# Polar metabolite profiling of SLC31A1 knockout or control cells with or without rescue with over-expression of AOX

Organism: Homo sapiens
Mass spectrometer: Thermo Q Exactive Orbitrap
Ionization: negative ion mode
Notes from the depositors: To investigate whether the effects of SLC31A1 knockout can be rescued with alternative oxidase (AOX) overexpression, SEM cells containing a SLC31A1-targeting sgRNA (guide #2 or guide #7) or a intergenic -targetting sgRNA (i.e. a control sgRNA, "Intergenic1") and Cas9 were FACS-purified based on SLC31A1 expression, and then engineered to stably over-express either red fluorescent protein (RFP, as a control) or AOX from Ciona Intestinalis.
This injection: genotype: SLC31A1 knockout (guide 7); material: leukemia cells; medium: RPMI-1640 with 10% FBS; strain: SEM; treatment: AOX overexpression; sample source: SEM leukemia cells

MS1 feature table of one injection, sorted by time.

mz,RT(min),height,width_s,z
138.094,14.11,1.4e5,23,-
235.079,14.11,8.9e4,28,-
205.095,14.11,8.0e4,26,-
156.078,14.11,7.8e4,20,-
116.929,14.16,2.8e5,70,-
194.906,14.16,2.5e5,110,-
445.063,14.21,1.1e5,22,-
417.069,14.24,1.5e5,94,-
364.992,14.28,1.9e5,3,1
257.982,14.28,1.4e5,4,-
89.025,14.29,8.7e5,16,-
507.064,14.46,1.2e5,33,-
128.036,14.47,8.3e5,32,-
80.965,14.47,6.9e5,92,-
306.986,14.51,5.9e5,3,1
257.982,14.51,5.9e5,3,-
364.992,14.51,4.4e5,3,1
259.986,14.51,9.5e4,3,-
373.042,14.52,1.1e5,12,1
254.982,14.57,7.8e4,16,-
213.982,14.60,4.3e5,26,1
322.981,14.65,7.7e4,23,1
366.971,14.67,7.6e4,23,-
128.036,14.67,8.5e5,12,-
198.955,14.67,1.1e5,268,-
168.984,14.67,8.6e4,20,-
378.989,14.67,7.6e4,19,-
257.982,14.69,5.3e5,3,-
364.992,14.69,4.2e5,3,1
259.987,14.69,9.0e4,6,-
307.989,14.69,8.4e4,3,-
89.025,14.70,8.8e5,11,-
444.948,14.75,9.8e4,19,-
138.002,14.78,9.1e4,28,-
127.004,14.80,5.2e5,40,-
275.041,14.80,1.9e5,12,-
238.892,14.80,8.0e4,17,-
377.037,14.91,7.8e4,17,1
503.049,14.98,1.2e5,13,-
382.966,15.06,1.0e5,25,1
